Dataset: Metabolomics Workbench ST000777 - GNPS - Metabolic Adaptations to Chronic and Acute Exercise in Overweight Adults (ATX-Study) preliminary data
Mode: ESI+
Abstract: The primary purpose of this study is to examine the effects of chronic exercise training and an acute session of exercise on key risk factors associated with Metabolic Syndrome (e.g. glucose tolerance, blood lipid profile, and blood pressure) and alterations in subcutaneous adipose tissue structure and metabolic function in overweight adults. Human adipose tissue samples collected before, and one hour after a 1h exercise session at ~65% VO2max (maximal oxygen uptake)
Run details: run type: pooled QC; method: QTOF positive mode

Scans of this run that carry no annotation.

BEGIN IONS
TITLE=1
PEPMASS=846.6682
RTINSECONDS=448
184.0728 174
788.6156 999
END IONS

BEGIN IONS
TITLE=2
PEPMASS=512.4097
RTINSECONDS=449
133.0823 19
177.1089 312
327.2149 182
512.4150 999
END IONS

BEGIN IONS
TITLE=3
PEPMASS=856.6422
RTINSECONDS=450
184.0736 127
673.5435 11
793.5365 6
797.5150 13
797.6182 6
798.6373 106
798.6829 11
856.6484 999
END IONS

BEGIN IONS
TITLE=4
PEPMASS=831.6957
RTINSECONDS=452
184.0738 274
773.6527 240
813.6808 12
831.6970 999
END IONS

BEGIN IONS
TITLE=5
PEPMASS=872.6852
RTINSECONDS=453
184.0737 185
813.5681 40
814.6343 999
END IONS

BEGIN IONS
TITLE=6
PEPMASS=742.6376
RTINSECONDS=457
55.0555 43
86.0997 54
100.1130 234
184.0730 703
337.2765 524
352.3642 110
406.3120 413
601.5220 251
638.4718 74
707.5090 78
707.5370 117
742.6312 999
END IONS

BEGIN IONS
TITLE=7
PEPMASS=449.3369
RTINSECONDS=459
59.0636 364
59.0756 72
405.0345 113
419.3177 193
449.3386 999
END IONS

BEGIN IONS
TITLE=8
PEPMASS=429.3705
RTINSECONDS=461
121.0664 171
165.0850 999
191.1174 645
END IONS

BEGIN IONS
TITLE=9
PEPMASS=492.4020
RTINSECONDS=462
101.1166 151
102.1282 999
149.0194 122
251.0538 60
363.1732 283
419.2473 385
475.2967 398
475.3129 109
492.3981 640
END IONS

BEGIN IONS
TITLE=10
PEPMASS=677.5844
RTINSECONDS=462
59.0631 225
253.2439 9
369.3378 46
579.5333 157
677.5865 999
END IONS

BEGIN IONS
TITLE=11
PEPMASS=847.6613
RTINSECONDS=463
184.0733 445
185.0771 133
652.5986 50
760.5724 101
787.5545 55
788.5690 157
788.5995 178
788.6614 68
788.6843 75
789.6234 999
789.6747 847
835.6641 84
END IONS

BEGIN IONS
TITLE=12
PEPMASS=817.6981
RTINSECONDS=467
184.0735 170
185.0778 62
186.0769 41
634.5190 11
758.5543 10
759.5759 127
799.6732 12
813.6808 8
814.6874 12
817.6895 999
END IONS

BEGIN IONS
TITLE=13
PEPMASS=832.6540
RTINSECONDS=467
184.0734 115
185.0805 11
517.8477 14
612.6000 19
612.6257 13
630.6166 42
649.5164 93
670.6251 28
691.6010 52
773.4958 56
774.6412 279
803.1277 27
829.9972 14
832.6556 999
END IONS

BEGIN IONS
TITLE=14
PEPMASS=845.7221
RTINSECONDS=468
184.0736 197
787.6684 999
845.7120 149
END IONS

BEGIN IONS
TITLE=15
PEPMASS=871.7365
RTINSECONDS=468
184.0730 158
812.5701 40
813.6835 999
871.7337 166
END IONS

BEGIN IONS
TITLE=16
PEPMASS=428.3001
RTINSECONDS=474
102.1307 174
121.0643 84
133.0829 44
271.1361 94
271.1578 499
299.1511 33
428.2968 999
END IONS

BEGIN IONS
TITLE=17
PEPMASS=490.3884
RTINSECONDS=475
83.0883 112
100.1132 639
490.3865 999
END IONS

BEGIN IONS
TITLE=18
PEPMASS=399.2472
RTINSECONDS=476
101.0962 58
256.9599 277
279.0603 48
338.9706 999
END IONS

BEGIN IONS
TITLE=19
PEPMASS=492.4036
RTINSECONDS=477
102.1285 623
307.1068 75
363.1758 999
419.2380 218
475.2866 93
475.3125 278
END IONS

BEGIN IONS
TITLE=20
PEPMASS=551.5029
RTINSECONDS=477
169.1068 16
203.1400 18
551.5065 999
END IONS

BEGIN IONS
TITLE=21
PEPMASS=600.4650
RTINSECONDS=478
133.0805 15
177.1109 50
383.3317 98
415.2449 252
415.2688 26
565.5163 120
600.4662 999
END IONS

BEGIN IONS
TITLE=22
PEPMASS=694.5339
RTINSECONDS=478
100.1142 57
579.5339 999
694.5395 233
END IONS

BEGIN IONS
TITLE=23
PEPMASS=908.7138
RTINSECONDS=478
184.0751 89
850.6661 999
908.7126 297
END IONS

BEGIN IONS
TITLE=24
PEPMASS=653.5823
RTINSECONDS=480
59.0619 678
59.0684 116
356.2870 999
593.3375 368
END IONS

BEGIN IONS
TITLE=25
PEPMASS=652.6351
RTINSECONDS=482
59.0637 93
245.2189 354
261.1248 146
337.2701 55
355.2853 967
355.3094 85
379.2769 227
379.2846 999
381.3109 236
407.3111 183
407.3293 487
519.4614 206
547.4717 71
617.5439 525
END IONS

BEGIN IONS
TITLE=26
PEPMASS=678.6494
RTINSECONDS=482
59.0628 132
88.1152 26
379.2925 122
381.3040 27
580.5150 352
580.5470 34
601.5323 239
678.6517 999
END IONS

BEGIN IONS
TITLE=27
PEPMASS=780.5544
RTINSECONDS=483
146.9825 16
184.0702 22
250.2439 9
264.2697 43
321.2086 8
361.2746 20
575.4919 14
575.5188 7
597.4858 112
602.6319 22
660.5063 34
720.5052 30
721.4413 12
721.4729 88
745.6053 12
780.5494 999
END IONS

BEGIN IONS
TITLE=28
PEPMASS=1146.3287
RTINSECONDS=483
267.0031 32
281.0489 73
341.0205 83
355.0646 45
355.0785 122
369.1300 14
371.0977 90
429.0938 152
445.1295 85
503.1079 21
503.1390 22
824.6712 58
835.6633 35
836.1510 42
1111.2583 8
1111.2897 76
1146.3265 999
END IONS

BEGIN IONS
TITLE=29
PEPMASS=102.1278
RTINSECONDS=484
58.0682 18
60.0479 276
60.0844 262
72.0815 15
74.0983 16
102.1297 999
END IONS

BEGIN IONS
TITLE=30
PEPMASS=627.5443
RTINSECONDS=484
287.2621 91
328.2937 145
341.3183 25
345.3038 74
592.5403 260
627.5499 999
END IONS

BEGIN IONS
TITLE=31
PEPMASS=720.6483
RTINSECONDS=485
83.0885 38
100.1129 289
184.0743 81
262.2553 47
321.2115 118
322.2166 82
369.3547 104
370.3556 40
391.2860 37
579.5356 574
603.5896 31
660.4609 32
660.4982 237
720.6464 999
END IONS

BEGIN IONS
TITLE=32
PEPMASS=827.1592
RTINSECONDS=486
184.0723 999
612.6153 81
642.6047 187
643.5783 42
643.6150 263
767.5983 362
823.6661 94
827.1509 312
END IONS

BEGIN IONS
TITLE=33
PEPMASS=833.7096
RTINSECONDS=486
184.0728 282
185.0762 25
650.5269 111
650.5645 26
650.5770 31
650.6055 34
650.6318 20
670.6490 21
671.6804 40
692.6025 32
774.5141 212
774.5542 62
774.5998 204
804.1233 45
833.7032 999
END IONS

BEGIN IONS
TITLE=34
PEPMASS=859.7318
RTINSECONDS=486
184.0734 258
800.5511 49
801.6854 999
859.7343 344
END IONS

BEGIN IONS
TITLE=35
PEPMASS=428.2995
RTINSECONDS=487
57.0729 74
73.0314 112
88.1157 322
100.1107 65
102.1300 337
121.0572 36
271.1485 457
271.1638 161
271.1736 54
428.3043 999
END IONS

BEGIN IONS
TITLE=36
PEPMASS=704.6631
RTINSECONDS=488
59.0617 107
149.1331 62
184.0720 534
185.0761 52
335.2269 46
369.3471 73
370.3474 97
704.6586 999
END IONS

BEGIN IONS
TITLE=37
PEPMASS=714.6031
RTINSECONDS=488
149.1349 35
175.1517 86
369.3495 873
415.3201 118
697.5654 496
714.5997 999
END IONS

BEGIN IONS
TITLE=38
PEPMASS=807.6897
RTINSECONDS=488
184.0734 133
185.0733 14
576.5344 12
594.6100 59
602.5128 22
602.5783 13
624.4829 14
624.5070 19
624.5651 40
624.6240 94
748.4931 58
748.5647 76
748.6158 298
801.6699 14
807.6862 999
END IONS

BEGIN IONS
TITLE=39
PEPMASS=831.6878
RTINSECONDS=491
184.0730 168
186.0794 15
549.3452 17
633.6373 27
647.4920 36
648.4902 146
650.6337 36
651.6494 91
772.4895 20
772.5954 20
813.6468 10
813.6790 71
813.7080 51
824.6871 31
825.6703 41
831.6948 999
END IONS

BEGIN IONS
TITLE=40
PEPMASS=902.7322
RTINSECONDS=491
184.0723 999
573.4910 106
587.4690 70
589.4866 59
611.4764 62
613.4785 200
743.5853 68
815.6933 91
823.6774 64
842.5728 96
844.6920 64
867.7067 153
884.7328 53
END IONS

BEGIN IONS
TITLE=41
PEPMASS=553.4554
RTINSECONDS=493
553.3055 43
553.3395 107
553.3659 107
553.3810 64
553.4502 999
553.4738 393
END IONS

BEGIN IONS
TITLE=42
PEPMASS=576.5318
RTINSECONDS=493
102.1275 186
133.0828 85
209.1238 106
277.2222 245
309.1868 194
559.3701 999
559.4056 391
END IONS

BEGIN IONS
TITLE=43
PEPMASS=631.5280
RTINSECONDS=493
558.5286 143
631.5314 999
END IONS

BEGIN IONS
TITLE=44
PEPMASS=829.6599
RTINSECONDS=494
184.0729 999
185.0769 171
186.0717 83
264.2719 62
265.2779 50
631.6276 76
649.6450 116
770.4634 63
776.5942 42
810.6802 43
811.6937 320
811.7310 85
812.6405 65
823.6805 207
829.6561 800
END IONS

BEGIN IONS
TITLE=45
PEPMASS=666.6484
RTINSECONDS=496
282.2891 27
311.2928 110
337.2755 29
339.2941 29
369.3124 65
369.3425 182
407.3085 32
429.3888 25
448.3840 38
603.5320 39
631.5197 25
631.5636 574
648.6292 116
649.5671 30
666.6442 999
END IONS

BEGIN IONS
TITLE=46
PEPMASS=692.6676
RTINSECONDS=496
59.0628 51
100.1153 116
369.3596 127
692.6624 999
END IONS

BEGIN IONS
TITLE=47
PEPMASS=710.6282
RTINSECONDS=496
100.1126 32
369.3515 40
710.6337 999
END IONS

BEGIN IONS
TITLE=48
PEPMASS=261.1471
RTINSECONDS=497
98.9763 552
99.9803 999
141.0341 132
END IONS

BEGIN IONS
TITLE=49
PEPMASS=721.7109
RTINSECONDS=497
59.0639 226
88.1137 53
147.1134 66
184.0663 73
184.0773 183
185.0823 103
230.2017 123
264.2673 53
283.2777 45
369.3551 499
370.3561 751
370.3843 47
579.5413 176
580.5387 999
604.5909 233
622.6030 121
686.5605 127
721.7122 334
END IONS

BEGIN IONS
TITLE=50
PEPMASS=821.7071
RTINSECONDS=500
184.0743 14
608.6315 25
638.5759 15
638.6442 87
762.5667 14
762.6303 219
763.6168 16
821.7061 999
END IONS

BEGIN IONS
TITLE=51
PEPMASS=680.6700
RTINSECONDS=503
59.0629 43
264.2730 43
381.3120 67
383.3205 75
463.3784 99
491.4203 119
495.2614 263
495.2860 51
512.2431 188
551.3176 117
551.3331 188
607.3872 377
624.3867 43
663.4546 999
680.6696 446
END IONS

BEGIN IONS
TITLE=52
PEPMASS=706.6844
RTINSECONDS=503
59.0628 525
184.0629 100
184.0744 501
339.2890 136
605.5956 999
629.5295 278
END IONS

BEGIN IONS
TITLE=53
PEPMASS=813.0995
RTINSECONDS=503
184.0721 559
185.0770 46
186.0868 54
264.2701 262
614.5959 42
614.6210 141
632.6257 246
632.6420 69
671.6628 44
794.6881 999
END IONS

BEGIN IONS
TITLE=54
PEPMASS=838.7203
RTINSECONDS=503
654.6185 91
655.6195 525
778.6086 131
779.6107 999
END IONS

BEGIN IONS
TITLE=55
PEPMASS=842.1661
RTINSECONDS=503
184.0738 999
655.6068 77
838.7191 58
842.1702 422
END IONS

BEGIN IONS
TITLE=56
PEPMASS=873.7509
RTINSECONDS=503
184.0729 233
786.5897 89
814.5825 80
815.7012 999
873.7622 164
END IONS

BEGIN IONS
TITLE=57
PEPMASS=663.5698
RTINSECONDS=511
161.1301 30
277.2198 60
295.2276 108
367.3439 74
369.3505 587
439.2001 68
477.4372 46
495.2665 165
549.4715 63
551.3222 204
551.3484 35
576.4150 29
590.4865 58
607.3750 124
607.4069 184
645.6356 134
663.5717 999
END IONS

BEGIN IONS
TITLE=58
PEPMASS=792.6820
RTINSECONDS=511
88.1131 84
184.0767 131
308.2970 60
310.3136 60
491.3800 54
491.3894 22
493.3920 272
519.4089 218
577.5154 53
577.5317 53
651.5259 50
733.5023 13
792.6785 999
END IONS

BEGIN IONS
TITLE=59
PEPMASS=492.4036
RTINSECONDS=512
60.0837 67
101.1135 50
102.1281 999
251.0440 78
363.1767 232
419.2414 169
475.2917 336
492.4044 610
END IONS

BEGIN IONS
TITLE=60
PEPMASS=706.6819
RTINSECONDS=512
59.0623 89
184.0748 34
407.3185 68
409.3300 105
411.3479 62
435.3530 50
489.3883 75
491.4217 20
517.4254 87
545.4741 40
573.4727 18
601.5125 28
601.5251 22
607.6240 26
630.6114 72
648.6390 52
689.5728 37
706.6846 999
END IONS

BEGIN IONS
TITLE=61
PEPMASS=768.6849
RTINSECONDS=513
88.1133 141
184.0730 183
269.2324 14
310.3127 230
361.2764 107
495.3987 9
627.5439 94
768.6904 999
END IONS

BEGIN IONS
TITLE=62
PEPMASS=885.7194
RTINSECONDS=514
59.0617 8
572.4887 15
574.4981 9
596.4860 8
605.4717 15
696.6641 16
784.5886 30
826.6552 9
849.7031 13
850.7090 172
850.7450 14
867.6863 23
885.7195 999
END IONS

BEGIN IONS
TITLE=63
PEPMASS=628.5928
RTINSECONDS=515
151.1525 23
327.2914 45
341.3080 75
383.3181 79
411.3486 50
439.3738 39
467.4057 67
593.5547 398
628.5999 999
END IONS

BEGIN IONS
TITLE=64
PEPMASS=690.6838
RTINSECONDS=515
59.0645 198
369.3504 186
575.5073 619
673.4970 251
673.5732 126
690.6768 999
END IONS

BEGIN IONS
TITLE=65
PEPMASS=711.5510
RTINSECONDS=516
88.1125 33
711.5563 999
END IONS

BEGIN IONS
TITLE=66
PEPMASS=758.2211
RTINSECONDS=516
73.0496 9
147.0602 18
184.0714 47
207.0368 23
221.0852 35
267.0030 36
281.0521 101
341.0042 8
341.0204 57
355.0685 72
415.0332 21
415.0428 22
429.0891 74
503.1102 154
563.0893 20
758.2218 999
END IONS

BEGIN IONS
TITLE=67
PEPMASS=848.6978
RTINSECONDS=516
184.0726 176
471.0733 188
518.1475 33
761.5982 438
783.4511 242
789.5873 61
813.5056 123
848.7045 999
END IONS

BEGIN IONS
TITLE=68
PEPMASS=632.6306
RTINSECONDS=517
263.2564 39
264.2640 47
266.2809 174
284.3013 16
333.1772 26
334.1699 26
614.6292 84
632.6384 999
END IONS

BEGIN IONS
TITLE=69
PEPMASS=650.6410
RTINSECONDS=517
264.2670 36
284.2945 104
563.3985 77
614.6170 68
632.6315 727
650.6445 999
END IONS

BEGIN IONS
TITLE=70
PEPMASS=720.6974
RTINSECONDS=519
59.0627 71
184.0736 162
335.2256 48
369.3538 654
370.3505 48
579.5323 999
619.6192 141
703.5569 84
720.7056 257
END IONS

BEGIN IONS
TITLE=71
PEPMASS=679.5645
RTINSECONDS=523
135.1148 52
147.1158 75
293.2137 87
311.2207 249
369.3551 999
679.5674 496
END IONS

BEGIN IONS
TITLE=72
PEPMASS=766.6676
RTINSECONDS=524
88.1130 195
184.0721 25
581.5474 18
766.6692 999
END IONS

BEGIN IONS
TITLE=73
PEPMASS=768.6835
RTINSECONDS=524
88.1131 130
184.0731 23
282.2787 10
363.3092 15
389.3062 27
467.3745 6
495.4097 18
579.5154 8
585.5228 6
627.5258 9
627.5454 10
709.5378 7
768.6837 999
END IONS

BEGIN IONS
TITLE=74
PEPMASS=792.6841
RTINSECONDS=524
88.1130 196
124.9994 17
184.0764 132
308.2982 18
310.3105 79
387.2984 30
603.5238 82
651.5195 13
792.6788 999
END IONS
